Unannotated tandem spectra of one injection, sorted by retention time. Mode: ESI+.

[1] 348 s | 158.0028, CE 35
- major (>20%): 78.9969	97.0074	106.9918	125.0024
- moderate (5-20%): 60.9864	112.0754
- minor (<5%): 56.0494	58.0651	63.0019	69.0336	70.0651	87.0440	95.0855	98.0601	102.0913	113.0709	130.0078

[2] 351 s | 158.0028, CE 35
- major (>20%): 78.9970	97.0076	106.9920	125.0026
- moderate (5-20%): 112.0757	120.0236
- minor (<5%): 58.0651	60.9864	70.0651	84.0444	84.0808	87.0441	95.0856	130.0081	148.0186	158.0028

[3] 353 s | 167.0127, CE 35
- major (>20%): 84.9596	121.0841
- moderate (5-20%): 56.9647	102.9702	104.0575
- minor (<5%): 79.0541	91.0541	93.0697	107.0854	109.0648	120.9808	125.9862	149.0961

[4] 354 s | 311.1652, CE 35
- major (>20%): 311.1656
- minor (<5%): 135.0477	137.0648	293.1550

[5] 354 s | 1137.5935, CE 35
- major (>20%): 178.2865	999.5368	1118.1716	1130.8759	1133.1232	1134.5094	1135.5795
- moderate (5-20%): 500.2722	531.3177	1000.5382	1100.6102	1115.3822	1119.4951	1121.0842	1121.9349	1122.0673	1127.1985	1132.0782	1135.9524

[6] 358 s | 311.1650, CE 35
- major (>20%): 311.1653
- minor (<5%): 90.0144	112.9318	136.0615	178.8732	223.2256

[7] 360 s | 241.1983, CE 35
- major (>20%): 75.0260	93.0366	241.1987
- moderate (5-20%): 115.0573	213.1677	223.1152
- minor (<5%): 77.9326	81.0699	100.0655	107.0855	132.8550	134.9993	164.1715	169.0678	181.8359	209.2598	215.9230	226.0687

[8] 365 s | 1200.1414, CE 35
- major (>20%): 244.0937	1165.3311	1165.5815	1165.8317	1196.2296

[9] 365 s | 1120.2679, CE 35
- major (>20%): 178.2832	244.0934	319.1982	357.1413	470.2259	709.3400	955.4777	1084.5215	1085.5228	1101.7318	1109.5386	1109.9473	1115.5012	1116.3911	1117.1914	1117.4144	1117.6827

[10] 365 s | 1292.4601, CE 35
- major (>20%): 244.0939	1109.1428	1165.5784	1206.5867	1206.7870	1206.9875	1207.1875	1207.3859	1247.1163	1247.3669	1247.6154	1247.8693	1265.1260	1265.3738	1292.4761

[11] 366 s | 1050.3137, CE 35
- major (>20%): 178.2865	1050.3136
- moderate (5-20%): 244.0930	319.1980	357.1410	357.1775	470.2252	709.3398	808.4078	955.4758	1038.3033	1044.4905	1046.5559	1046.7500	1047.2881	1047.5045	1047.7982	1048.0560	1048.5118

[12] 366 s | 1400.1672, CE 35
- major (>20%): 244.0932	1165.5736	1206.5822	1206.7821	1206.9821	1207.1808	1207.3840	1207.5829	1247.3606	1247.6108	1297.1290	1297.3794	1297.6295	1297.8812	1325.6503	1386.4200	1386.6771	1386.9216	1387.1763	1395.0063

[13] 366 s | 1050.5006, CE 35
- major (>20%): 178.2885	244.0930	1047.1903	1050.5051
- moderate (5-20%): 178.2785	357.1409	470.2258	709.3388	808.4072	955.4760	1045.9341	1046.6970	1047.9388	1048.0569	1048.4408

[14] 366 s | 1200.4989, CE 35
- major (>20%): 178.2807	244.0934	357.1416	1165.5731	1165.8308	1166.0800	1192.5758	1194.9812	1196.1246	1197.0531	1198.7980

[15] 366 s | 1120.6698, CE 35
- major (>20%): 178.2877	244.0936	319.1986	357.1421	470.2258	709.3394	994.6860	1061.3223	1077.0192	1084.5239	1101.5247	1109.5449	1115.4597	1115.6222	1116.9749	1117.4867	1119.1375

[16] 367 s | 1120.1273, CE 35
- major (>20%): 178.2785	178.2885	244.0925	319.1966	1022.3248	1084.5150	1109.5320	1116.0952	1116.3243	1116.6591	1117.3943	1118.1278	1120.1304

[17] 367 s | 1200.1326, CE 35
- major (>20%): 178.2820	244.0932	357.1414	1109.1390	1109.3413	1158.3782	1165.3243	1165.5734	1185.5624	1193.7858	1197.5050	1198.2158

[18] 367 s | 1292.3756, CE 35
- major (>20%): 178.2798	178.2899	244.0931	1109.3424	1109.5443	1158.3633	1165.3263	1165.5770	1206.7815	1206.9824	1207.1804	1207.3824	1247.1139	1247.3638	1247.6128	1265.3744	1286.7034	1287.7898

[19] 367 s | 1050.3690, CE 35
- major (>20%): 244.0932	319.1980	357.1411	470.2256	709.3403	955.4780	1046.4987	1046.9100	1048.0181	1048.1881	1048.5062

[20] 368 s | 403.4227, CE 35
- major (>20%): 142.1591	202.2168

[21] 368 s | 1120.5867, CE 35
- major (>20%): 244.0933	357.1413	994.4890	1084.5197	1085.5250	1109.3342	1109.7511	1109.9529	1114.1730	1115.4636	1116.4657	1117.2620	1117.8835	1118.0583	1119.0570

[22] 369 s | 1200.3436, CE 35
- major (>20%): 244.0935	1109.5486	1165.3280	1165.5790	1196.2218	1196.4644	1196.5731	1197.7861	1197.9418	1198.7931

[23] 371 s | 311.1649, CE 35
- major (>20%): 311.1654
- minor (<5%): 111.1486	126.9717	136.0616	137.0648	225.8591	253.7264	293.1552

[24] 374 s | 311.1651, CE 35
- major (>20%): 311.1654
- minor (<5%): 86.0031	123.0415	137.0649	195.0996	237.1095	247.0678	252.1341	293.1537

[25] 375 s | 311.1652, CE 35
- major (>20%): 84.9595	87.8634	109.8858	124.0056	248.9010	256.7165	295.1724

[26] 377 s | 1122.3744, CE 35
- major (>20%): 204.1346	794.4072	907.4921	1020.5748	1097.9326	1113.4807	1113.5997	1113.7107	1113.8186	1113.9342	1114.1583	1114.2716	1122.3822
- moderate (5-20%): 326.1718	795.4101	908.4958	1021.5751	1091.6115	1098.2654	1100.7261	1109.4872	1114.0399	1115.5979

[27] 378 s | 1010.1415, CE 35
- major (>20%): 178.2809	794.4064	988.2326	988.3367	988.5374	988.6404	998.8380	1002.3355	1002.6382	1010.1431
- moderate (5-20%): 178.2908	204.1345	907.4895	988.1370	988.4357	998.4367	1002.2375	1002.4385	1002.5385	1002.7397	1002.8406	1008.2381	1008.3397	1008.4393

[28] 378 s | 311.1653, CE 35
- major (>20%): 311.1654
- minor (<5%): 136.0620	288.9271	293.1550

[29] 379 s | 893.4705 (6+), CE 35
- major (>20%): 893.4698
- moderate (5-20%): 178.2789	178.2886	225.0984	388.1621	885.5278	886.0282	890.4666	890.6358	890.8010
- minor (<5%): 217.1335	725.9498	776.4796	776.9756	811.9960	812.4969	824.7975	878.9308	886.5306	886.7966	890.3046	890.9709	891.1311	891.8369	916.2284	921.5516	923.6187	965.0659	993.0738	993.5812	1020.1378	1067.6091	1143.0045	1148.6427	1211.5421	1450.8920

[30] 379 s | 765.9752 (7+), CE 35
- major (>20%): 225.0982	725.9481	726.4497	761.9875	763.2581	763.4012	763.5446	763.6883	763.8320	763.9731	764.1186	765.9747	776.4725	806.6511	811.9919	812.4919	885.5251	886.0243	886.5282
- moderate (5-20%): 217.1333	245.1280	484.6367	714.5546	726.9510	761.1160	761.7770	776.9753	782.1843	807.1519	812.9932	874.9253	875.1766	879.4293	879.6799	892.9374	921.0456

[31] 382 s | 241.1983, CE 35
- major (>20%): 75.0260	93.0366	241.1987
- moderate (5-20%): 67.0544	115.0572
- minor (<5%): 71.9426	77.0418	86.9554	87.0668	121.1010	134.9997	136.1094	143.9357	199.9726	199.9966	200.9223	213.1673	216.1550	220.0270

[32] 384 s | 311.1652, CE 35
- major (>20%): 311.1654
- minor (<5%): 81.8815	95.9555	97.0640	105.0458	118.9982	121.9024	123.0419	129.8327	136.0616	195.0990	237.1103	293.1548	301.9894

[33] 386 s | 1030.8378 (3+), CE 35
- major (>20%): 159.0917	178.2848	245.0960	344.1642	347.2288	413.1869	475.2874	542.2291	1005.6735	1050.6609	1147.5834	1148.5875	1333.6646	1334.6636
- moderate (5-20%): 574.3555	667.3351	667.8377	668.3376	707.3049	737.4257	741.8708	798.4115	820.3894	866.4679	994.5222	1009.8535	1022.9870	1024.5013	1024.8359	1068.0940	1123.5627	1252.6022	1366.6444	1480.7125	1495.6921	1594.8241

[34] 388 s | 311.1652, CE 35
- major (>20%): 311.1654
- minor (<5%): 78.9847	178.2862	293.1553

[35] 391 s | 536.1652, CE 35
- major (>20%): 149.0449	281.0511	299.0621	503.1081
- moderate (5-20%): 73.0466	91.0572	167.0553	221.0843	223.0636	225.0430	239.0956	283.0308	344.9769	359.0298	415.0377	519.1393	536.1672
- minor (<5%): 171.2086	255.9143	288.1696	310.2172	315.9254	326.9659	341.0180	348.6908	509.5504

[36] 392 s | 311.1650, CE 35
- major (>20%): 311.1654
- minor (<5%): 116.9463	123.0415	190.0485	237.1099	293.1554

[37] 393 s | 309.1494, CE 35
- major (>20%): 309.1497
- minor (<5%): 65.0419	80.9477	92.9334	233.1880

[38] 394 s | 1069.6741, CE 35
- major (>20%): 178.2842	1069.6761
- moderate (5-20%): 312.1197	441.1628	755.3234	1053.5490	1053.6934	1060.5525	1067.2963	1067.4244	1067.5535	1067.6891	1067.8180	1068.1407
- minor (<5%): 1013.5736	1053.1273

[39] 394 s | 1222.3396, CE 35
- major (>20%): 1222.3439
- moderate (5-20%): 241.0824	441.1619	755.3222	769.4594	1009.2770	1219.6182	1219.7761	1219.9188	1220.0563	1220.2025	1220.3551
- minor (<5%): 226.1553	312.1197	756.3252	1133.5575	1216.3501

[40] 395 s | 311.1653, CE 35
- major (>20%): 311.1654
- minor (<5%): 75.0260	93.0367	111.0401	123.0805	136.0616	149.8588	293.1563

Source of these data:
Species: Homo sapiens
Instrument: Thermo Orbitrap Fusion Lumos Tribrid
Method: reversed-phase positive mode
Material: pre-infusion CD19 CAR-T cells
Clinical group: leukemia
Run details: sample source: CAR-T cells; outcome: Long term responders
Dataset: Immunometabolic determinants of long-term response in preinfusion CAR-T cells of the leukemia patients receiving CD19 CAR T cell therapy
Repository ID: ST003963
